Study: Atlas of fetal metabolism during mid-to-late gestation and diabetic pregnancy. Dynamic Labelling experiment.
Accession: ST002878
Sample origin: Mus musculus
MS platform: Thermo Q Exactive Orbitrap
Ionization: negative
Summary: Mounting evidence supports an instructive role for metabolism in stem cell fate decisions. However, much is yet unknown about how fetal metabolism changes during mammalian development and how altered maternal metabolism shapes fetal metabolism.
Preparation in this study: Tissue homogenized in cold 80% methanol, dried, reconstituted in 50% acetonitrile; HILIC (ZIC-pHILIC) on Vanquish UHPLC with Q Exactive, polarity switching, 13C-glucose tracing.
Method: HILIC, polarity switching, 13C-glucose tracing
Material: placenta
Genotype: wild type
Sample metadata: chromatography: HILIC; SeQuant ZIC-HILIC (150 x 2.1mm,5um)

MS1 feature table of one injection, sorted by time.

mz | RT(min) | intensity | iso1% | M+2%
103.0023 | 11.36 | 1.1e4 | - | -
236.9206 | 11.42 | 2.5e4 | - | -
417.9744 | 11.42 | 1.2e4 | - | -
422.8426 | 11.42 | 1.2e4 | - | -
209.0292 | 11.42 | 1.1e4 | - | -
238.8999 | 11.42 | 1.0e4 | - | -
336.8799 | 11.42 | 9.2e3 | - | -
220.9352 | 11.47 | 7.8e4 | - | -
240.8699 | 11.47 | 6.2e4 | - | -
237.8702 | 11.47 | 4.0e4 | - | -
234.8712 | 11.47 | 3.7e4 | - | -
242.8721 | 11.47 | 2.7e4 | - | -
310.8769 | 11.47 | 2.2e4 | - | -
256.8950 | 11.47 | 1.9e4 | - | -
334.8951 | 11.47 | 1.9e4 | - | -
360.8867 | 11.47 | 1.8e4 | - | -
237.9313 | 11.47 | 1.8e4 | - | -
281.9019 | 11.47 | 1.5e4 | - | -
125.8990 | 11.47 | 1.4e4 | - | -
327.9842 | 11.47 | 1.3e4 | - | -
338.8951 | 11.47 | 1.2e4 | - | -
196.8939 | 11.47 | 1.1e4 | - | -
178.0532 | 11.47 | 9.3e3 | - | -
386.0324 | 11.53 | 1.6e5 | - | -
543.9641 | 11.53 | 9.4e4 | - | -
565.9457 | 11.53 | 5.2e4 | - | -
238.8691 | 11.53 | 4.2e4 | - | -
239.8704 | 11.53 | 2.6e4 | - | -
311.1679 | 11.53 | 2.3e4 | - | -
236.8692 | 11.53 | 2.1e4 | - | -
370.8682 | 11.53 | 1.8e4 | - | -
318.8474 | 11.53 | 1.7e4 | - | -
305.2148 | 11.53 | 1.6e4 | - | -
304.8999 | 11.53 | 1.2e4 | - | -
329.8950 | 11.53 | 1.1e4 | - | -
235.9125 | 11.53 | 1.1e4 | - | -
411.0885 | 11.59 | 2.2e4 | - | -
277.9238 | 11.59 | 2.0e4 | - | -
199.0601 | 11.59 | 2.0e4 | - | -
376.8599 | 11.59 | 2.0e4 | - | -
152.0704 | 11.59 | 1.5e4 | - | -
172.9278 | 11.59 | 1.3e4 | - | -
254.9059 | 11.59 | 1.1e4 | - | -
220.8862 | 11.59 | 9.1e3 | - | -
85.0281 | 11.64 | 2.4e5 | - | -
204.0325 | 11.64 | 9.3e4 | - | -
248.0226 | 11.64 | 6.4e4 | - | -
265.1473 | 11.64 | 5.6e4 | - | -
126.0546 | 11.64 | 3.5e4 | - | -
325.1834 | 11.64 | 1.9e4 | - | -
420.8538 | 11.64 | 1.9e4 | - | -
218.9097 | 11.64 | 1.6e4 | - | -
269.1025 | 11.64 | 1.3e4 | - | -
141.0015 | 11.64 | 1.3e4 | - | -
264.1598 | 11.64 | 1.1e4 | - | -
146.0445 | 11.69 | 1.9e5 | - | -
601.0073 | 11.69 | 9.3e4 | - | -
174.0396 | 11.69 | 9.0e4 | - | -
622.9891 | 11.69 | 5.4e4 | - | -
343.0623 | 11.69 | 4.6e4 | - | -
279.9059 | 11.69 | 2.8e4 | - | -
402.9937 | 11.69 | 2.4e4 | - | -
467.1396 | 11.69 | 2.0e4 | - | -
170.0446 | 11.69 | 1.4e4 | - | -
175.0600 | 11.69 | 1.4e4 | - | -
194.9134 | 11.69 | 1.3e4 | - | -
297.1522 | 11.69 | 1.1e4 | - | -
259.9200 | 11.75 | 3.0e4 | - | -
229.0709 | 11.75 | 1.4e4 | - | -
172.9642 | 11.75 | 1.4e4 | - | -
294.8876 | 11.75 | 1.3e4 | - | -
345.1268 | 11.80 | 1.4e5 | 13 | -
367.1087 | 11.80 | 5.7e4 | - | -
244.1655 | 11.80 | 4.9e4 | - | -
246.9909 | 11.80 | 2.6e4 | - | -
421.1219 | 11.80 | 2.6e4 | - | -
443.1039 | 11.80 | 2.4e4 | - | -
145.0129 | 11.80 | 1.6e4 | - | -
534.2319 | 11.80 | 1.4e4 | - | -
116.0785 | 11.80 | 1.1e4 | - | -
485.1973 | 11.86 | 2.0e5 | 19 | -
519.0455 | 11.86 | 7.2e4 | - | -
507.1790 | 11.86 | 3.7e4 | - | -
170.0810 | 11.86 | 2.7e4 | - | -
154.0609 | 11.86 | 2.4e4 | - | -
156.0653 | 11.86 | 2.3e4 | - | -
240.1425 | 11.86 | 1.9e4 | - | -
187.0601 | 11.86 | 1.8e4 | - | -
461.1587 | 11.86 | 1.5e4 | - | -
260.1285 | 11.86 | 1.2e4 | - | -
158.0810 | 11.86 | 1.1e4 | - | -
144.0653 | 11.86 | 1.1e4 | - | -
265.0564 | 11.91 | 2.3e5 | - | -
291.0544 | 11.91 | 1.2e5 | - | -
356.1851 | 11.91 | 1.1e5 | 13 | -
115.9193 | 11.91 | 8.4e4 | - | -
287.0383 | 11.91 | 7.9e4 | - | -
334.1410 | 11.91 | 7.7e4 | - | -
353.1772 | 11.91 | 7.4e4 | - | -
251.0617 | 11.91 | 7.3e4 | - | -
357.0258 | 11.91 | 6.9e4 | - | -
146.0941 | 11.91 | 6.0e4 | - | -
419.1486 | 11.91 | 5.5e4 | - | -
300.0546 | 11.91 | 5.4e4 | - | -
433.1434 | 11.91 | 5.1e4 | - | -
374.1332 | 11.91 | 5.1e4 | - | -
143.0813 | 11.91 | 4.9e4 | - | -
181.0579 | 11.91 | 4.5e4 | - | -
269.0723 | 11.91 | 4.3e4 | - | -
457.0188 | 11.91 | 4.2e4 | - | -
223.0869 | 11.91 | 4.1e4 | - | -
459.1413 | 11.91 | 4.1e4 | - | -
307.0282 | 11.91 | 3.6e4 | - | -
448.9891 | 11.91 | 3.4e4 | - | -
440.1048 | 11.91 | 3.4e4 | - | -
427.0072 | 11.91 | 3.3e4 | - | -
397.0395 | 11.91 | 3.0e4 | - | -
379.0292 | 11.91 | 2.9e4 | - | -
379.0417 | 11.91 | 2.8e4 | - | -
372.9995 | 11.91 | 2.8e4 | - | -
267.0358 | 11.91 | 2.6e4 | - | -
141.0656 | 11.91 | 2.5e4 | - | -
408.9967 | 11.91 | 2.5e4 | - | -
343.0333 | 11.91 | 2.4e4 | - | -
225.0823 | 11.91 | 2.4e4 | - | -
329.1587 | 11.91 | 2.3e4 | - | -
397.0181 | 11.91 | 2.3e4 | - | -
488.9814 | 11.91 | 2.0e4 | - | -
127.0387 | 11.91 | 2.0e4 | - | -
210.0846 | 11.91 | 1.9e4 | - | -
365.0148 | 11.91 | 1.9e4 | - | -
303.0122 | 11.91 | 1.8e4 | - | -
199.0687 | 11.91 | 1.8e4 | - | -
263.0798 | 11.91 | 1.8e4 | - | -
525.1127 | 11.91 | 1.7e4 | - | -
230.0748 | 11.91 | 1.7e4 | - | -
173.0919 | 11.91 | 1.6e4 | - | -
226.1076 | 11.91 | 1.5e4 | - | -
241.0852 | 11.91 | 1.5e4 | - | -
386.1810 | 11.91 | 1.5e4 | - | -
389.0230 | 11.91 | 1.5e4 | - | -
385.0152 | 11.91 | 1.5e4 | - | -
255.0391 | 11.91 | 1.3e4 | - | -
215.0914 | 11.91 | 1.3e4 | - | -
227.0916 | 11.91 | 1.2e4 | - | -
120.0441 | 11.91 | 1.2e4 | - | -
242.1754 | 11.91 | 1.2e4 | - | -
153.0907 | 11.91 | 1.1e4 | - | -
327.0307 | 11.97 | 4.0e4 | - | -
337.1848 | 11.97 | 3.6e4 | - | -
194.0898 | 11.97 | 3.4e4 | - | -
229.0794 | 11.97 | 3.0e4 | - | -
201.0757 | 11.97 | 1.9e4 | - | -
263.0673 | 11.97 | 1.6e4 | - | -
363.0264 | 11.97 | 1.3e4 | - | -
183.1014 | 11.97 | 1.3e4 | - | -
480.0969 | 11.97 | 1.3e4 | - | -
146.0445 | 12.02 | 2.4e5 | - | -
132.0289 | 12.02 | 1.3e5 | - | -
134.8933 | 12.02 | 1.3e5 | - | -
135.0284 | 12.02 | 7.6e4 | - | -
145.0605 | 12.02 | 5.6e4 | - | -
203.0557 | 12.02 | 4.0e4 | - | -
152.0010 | 12.02 | 2.3e4 | - | -
166.0604 | 12.02 | 1.9e4 | - | -
259.0216 | 12.02 | 1.8e4 | - | -
94.9823 | 12.02 | 1.7e4 | - | -
140.9849 | 12.02 | 1.5e4 | - | -
139.9741 | 12.02 | 1.2e4 | - | -
241.0710 | 12.02 | 9.7e3 | - | -
270.8877 | 12.08 | 1.7e4 | - | -
205.0529 | 12.08 | 1.1e4 | - | -
199.9529 | 12.13 | 1.8e4 | - | -
167.9431 | 12.13 | 1.4e4 | - | -
274.8800 | 12.18 | 3.8e4 | - | -
196.9090 | 12.18 | 2.8e4 | - | -
132.9221 | 12.18 | 1.8e4 | - | -
341.1907 | 12.24 | 1.1e5 | - | -
172.9635 | 12.24 | 1.4e4 | - | -
154.9519 | 12.24 | 1.0e4 | - | -
455.0135 | 12.29 | 3.3e4 | - | -
173.1094 | 12.29 | 1.9e4 | - | -
258.0812 | 12.29 | 1.5e4 | - | -
391.0324 | 12.29 | 1.5e4 | - | -
371.0396 | 12.29 | 1.3e4 | - | -
417.1782 | 12.29 | 1.1e4 | - | -
221.0810 | 12.29 | 9.8e3 | - | -
384.1911 | 12.35 | 1.5e5 | 14 | -
156.0765 | 12.35 | 1.5e5 | - | -
301.0498 | 12.35 | 1.4e5 | - | -
293.0626 | 12.35 | 1.3e5 | - | -
95.9788 | 12.35 | 1.2e5 | - | -
362.1470 | 12.35 | 9.6e4 | - | -
391.1789 | 12.35 | 9.4e4 | - | -
211.0592 | 12.35 | 6.8e4 | - | -
231.0620 | 12.35 | 5.9e4 | - | -
174.1005 | 12.35 | 5.9e4 | - | -
347.2149 | 12.35 | 5.1e4 | - | -
315.0443 | 12.35 | 4.6e4 | - | -
317.0237 | 12.35 | 4.4e4 | - | -
384.1287 | 12.35 | 4.3e4 | - | -
341.0419 | 12.35 | 4.2e4 | - | -
279.0679 | 12.35 | 3.9e4 | - | -
413.1608 | 12.35 | 3.9e4 | - | -
485.0247 | 12.35 | 3.7e4 | - | -
284.0711 | 12.35 | 3.5e4 | - | -
251.0520 | 12.35 | 3.5e4 | - | -
365.1907 | 12.35 | 3.4e4 | - | -
194.0326 | 12.35 | 2.8e4 | - | -
337.0260 | 12.35 | 2.7e4 | - | -
271.0807 | 12.35 | 2.7e4 | - | -
407.0475 | 12.35 | 2.2e4 | - | -
355.0547 | 12.35 | 2.1e4 | - | -
476.9950 | 12.35 | 2.0e4 | - | -
385.0321 | 12.35 | 1.8e4 | - | -
424.1214 | 12.35 | 1.7e4 | - | -
357.0160 | 12.35 | 1.5e4 | - | -
244.0783 | 12.35 | 1.5e4 | - | -
295.0417 | 12.35 | 1.5e4 | - | -
125.8989 | 12.35 | 1.5e4 | - | -
154.9527 | 12.35 | 1.2e4 | - | -
234.9206 | 12.40 | 5.6e4 | - | -
407.0142 | 12.40 | 2.3e4 | - | -
246.0565 | 12.40 | 2.0e4 | - | -
284.0233 | 12.40 | 1.3e4 | - | -
123.0438 | 12.40 | 1.2e4 | - | -
154.9395 | 12.40 | 9.6e3 | - | -
286.9112 | 12.45 | 1.0e5 | - | -
209.0080 | 12.45 | 7.5e4 | - | -
288.9083 | 12.45 | 3.9e4 | - | -
287.9107 | 12.45 | 1.6e4 | - | -
268.9007 | 12.45 | 1.4e4 | - | -
133.9904 | 12.45 | 1.3e4 | - | -
277.9307 | 12.45 | 1.1e4 | - | -
108.0441 | 12.45 | 1.0e4 | - | -
208.9335 | 12.51 | 1.8e5 | - | -
210.9305 | 12.51 | 7.3e4 | - | -
258.9203 | 12.57 | 1.6e5 | - | -
336.8975 | 12.57 | 1.2e5 | 24 | 11
440.8711 | 12.57 | 1.6e4 | - | -
164.0340 | 12.57 | 1.3e4 | - | -
243.0866 | 12.57 | 1.0e4 | - | -
267.0717 | 12.57 | 1.0e4 | - | -
364.0252 | 12.62 | 2.6e5 | - | -
406.9011 | 12.62 | 2.4e5 | 20 | 10
110.0234 | 12.62 | 2.1e5 | - | -
386.0071 | 12.62 | 1.4e5 | - | -
216.0503 | 12.62 | 1.2e5 | - | -
273.8825 | 12.62 | 7.5e4 | - | -
358.0171 | 12.62 | 7.0e4 | - | -
172.0603 | 12.62 | 5.3e4 | - | -
294.9926 | 12.62 | 4.0e4 | - | -
176.8941 | 12.62 | 4.0e4 | - | -
335.9011 | 12.62 | 3.4e4 | - | -
388.8907 | 12.62 | 3.2e4 | - | -
484.8782 | 12.62 | 2.5e4 | - | -
260.9172 | 12.62 | 2.1e4 | - | -
189.0757 | 12.62 | 2.1e4 | - | -
492.8638 | 12.62 | 2.0e4 | - | -
209.9332 | 12.62 | 1.9e4 | - | -
510.8746 | 12.62 | 1.8e4 | - | -
127.9468 | 12.62 | 1.5e4 | - | -
184.0603 | 12.62 | 1.5e4 | - | -
132.0553 | 12.62 | 1.5e4 | - | -
194.9128 | 12.62 | 1.4e4 | - | -
380.9045 | 12.62 | 1.4e4 | - | -
215.0915 | 12.62 | 1.0e4 | - | -
97.0281 | 12.62 | 1.0e4 | - | -
241.0709 | 12.62 | 9.0e3 | - | -
192.9103 | 12.67 | 9.9e4 | - | -
196.9022 | 12.67 | 8.5e4 | - | -
276.9311 | 12.67 | 6.4e4 | - | -
350.8595 | 12.67 | 5.3e4 | 26 | 21
118.9255 | 12.67 | 4.4e4 | - | -
249.0936 | 12.67 | 3.7e4 | - | -
197.9018 | 12.67 | 1.2e4 | - | -
214.9384 | 12.67 | 1.1e4 | - | -
117.9273 | 12.73 | 1.7e5 | - | -
209.1009 | 12.73 | 1.2e5 | - | -
192.0743 | 12.73 | 5.0e4 | - | -
170.0922 | 12.73 | 3.4e4 | - | -
313.9302 | 12.73 | 2.6e4 | - | -
315.0652 | 12.73 | 2.2e4 | - | -
225.0756 | 12.73 | 1.4e4 | - | -
235.9527 | 12.73 | 1.3e4 | - | -
183.9120 | 12.78 | 1.8e4 | - | -
141.0543 | 12.78 | 1.2e4 | - | -
116.9229 | 12.78 | 1.2e4 | - | -
146.0445 | 12.84 | 1.1e5 | - | -
145.0605 | 12.84 | 4.3e4 | - | -
174.0396 | 12.84 | 3.2e4 | - | -
171.0051 | 12.84 | 3.1e4 | - | -
273.0375 | 12.84 | 2.9e4 | - | -
214.0476 | 12.84 | 2.5e4 | - | -
152.0009 | 12.84 | 2.2e4 | - | -
78.9655 | 12.84 | 1.9e4 | - | -
242.0332 | 12.84 | 1.8e4 | - | -
167.0525 | 12.84 | 1.6e4 | - | -
79.9556 | 12.90 | 4.2e4 | - | -
172.9913 | 12.90 | 1.8e4 | - | -
166.0457 | 12.90 | 1.6e4 | - | -
100.0390 | 12.90 | 9.7e3 | - | -
177.9018 | 12.95 | 2.2e4 | - | -
178.9018 | 12.95 | 1.4e4 | - | -
284.0235 | 12.95 | 1.2e4 | - | -
222.9257 | 12.95 | 8.2e3 | - | -
114.9327 | 13.00 | 7.5e4 | - | -
99.9244 | 13.00 | 7.5e4 | - | -
112.9359 | 13.00 | 5.5e4 | - | -
255.8797 | 13.00 | 1.8e4 | - | -
273.8905 | 13.00 | 1.8e4 | - | -
312.9026 | 13.00 | 1.7e4 | - | -
194.9141 | 13.00 | 1.4e4 | - | -
240.8700 | 13.00 | 1.4e4 | - | -
195.9383 | 13.00 | 1.0e4 | - | -
174.9608 | 13.06 | 3.5e4 | - | -
293.8903 | 13.06 | 2.9e4 | - | -
110.9385 | 13.06 | 1.4e4 | - | -
210.9128 | 13.06 | 1.0e4 | - | -
418.8457 | 13.06 | 9.3e3 | - | -
380.8612 | 13.12 | 3.2e4 | - | -
299.9125 | 13.12 | 1.6e4 | - | -
253.0857 | 13.12 | 1.4e4 | - | -
311.9009 | 13.12 | 1.4e4 | - | -
118.9314 | 13.12 | 1.3e4 | - | -
167.9431 | 13.12 | 1.1e4 | - | -
184.1080 | 13.12 | 1.1e4 | - | -
119.0337 | 13.12 | 8.9e3 | - | -
236.9207 | 13.17 | 2.0e4 | - | -
172.9645 | 13.17 | 1.5e4 | - | -
136.9416 | 13.17 | 1.5e4 | - | -
238.8999 | 13.17 | 1.2e4 | - | -
236.9096 | 13.17 | 1.2e4 | - | -
436.8564 | 13.17 | 1.2e4 | - | -
329.8952 | 13.17 | 1.1e4 | - | -
154.0496 | 13.17 | 1.0e4 | - | -
221.9350 | 13.17 | 9.9e3 | - | -
215.0663 | 13.17 | 9.8e3 | - | -
139.0057 | 13.23 | 2.6e5 | - | -
258.9027 | 13.23 | 1.8e4 | - | -
240.8887 | 13.23 | 1.4e4 | - | -
154.9527 | 13.23 | 1.3e4 | - | -
218.9098 | 13.23 | 1.1e4 | - | -
383.9823 | 13.23 | 1.1e4 | - | -
260.1285 | 13.23 | 1.1e4 | - | -
96.9835 | 13.28 | 2.0e4 | - | -
292.8908 | 13.34 | 1.5e5 | - | -
156.9429 | 13.34 | 1.0e5 | - | -
298.9127 | 13.34 | 7.7e4 | - | -
310.9136 | 13.34 | 2.9e4 | - | -
297.9165 | 13.34 | 2.1e4 | - | -
412.8616 | 13.34 | 1.6e4 | - | -
216.9209 | 13.34 | 1.3e4 | - | -
430.8721 | 13.34 | 1.1e4 | - | -
242.1754 | 13.34 | 1.1e4 | - | -
173.9562 | 13.40 | 2.5e5 | - | -
194.9387 | 13.40 | 9.5e4 | - | -
358.8793 | 13.40 | 5.2e4 | - | -
166.0605 | 13.40 | 2.1e4 | - | -
398.8717 | 13.40 | 2.0e4 | - | -
275.9346 | 13.40 | 1.9e4 | - | -
250.0359 | 13.40 | 1.6e4 | - | -
357.8831 | 13.40 | 1.6e4 | - | -
470.0074 | 13.40 | 1.5e4 | - | -
491.9894 | 13.40 | 1.3e4 | - | -
432.8974 | 13.40 | 1.2e4 | - | -
141.0015 | 13.40 | 1.2e4 | - | -
392.0306 | 13.40 | 1.2e4 | - | -
114.9349 | 13.40 | 1.1e4 | - | -
282.8992 | 13.40 | 1.0e4 | - | -
96.9761 | 13.45 | 8.2e4 | - | -
355.0968 | 13.45 | 2.4e4 | - | -
168.0570 | 13.45 | 1.5e4 | - | -
297.1521 | 13.45 | 1.3e4 | - | -
143.9143 | 13.51 | 5.3e4 | - | -
105.9345 | 13.51 | 3.3e4 | - | -
136.9900 | 13.51 | 3.0e4 | - | -
234.9320 | 13.51 | 2.9e4 | - | -
377.1410 | 13.51 | 2.4e4 | - | -
176.9281 | 13.51 | 2.4e4 | - | -
71.0125 | 13.51 | 9.7e3 | - | -
174.9535 | 13.56 | 1.6e5 | - | -
294.8874 | 13.56 | 2.1e4 | - | -
166.0458 | 13.56 | 1.8e4 | - | -
254.9062 | 13.56 | 1.7e4 | - | -
184.9368 | 13.56 | 1.5e4 | - | -
354.9033 | 13.56 | 1.2e4 | - | -
498.8307 | 13.56 | 1.1e4 | - | -
145.0856 | 13.56 | 8.7e3 | - | -
155.0813 | 13.56 | 7.9e3 | - | -
222.0198 | 13.56 | 7.9e3 | - | -
155.9456 | 13.61 | 1.7e5 | - | -
206.0458 | 13.61 | 1.2e5 | - | -
280.9022 | 13.61 | 8.1e4 | - | -
134.9718 | 13.61 | 7.3e4 | - | -
392.8622 | 13.61 | 7.2e4 | - | -
310.9013 | 13.61 | 5.9e4 | - | -
156.9538 | 13.61 | 5.6e4 | - | -
352.8410 | 13.61 | 1.3e4 | - | -
359.8793 | 13.61 | 1.2e4 | - | -
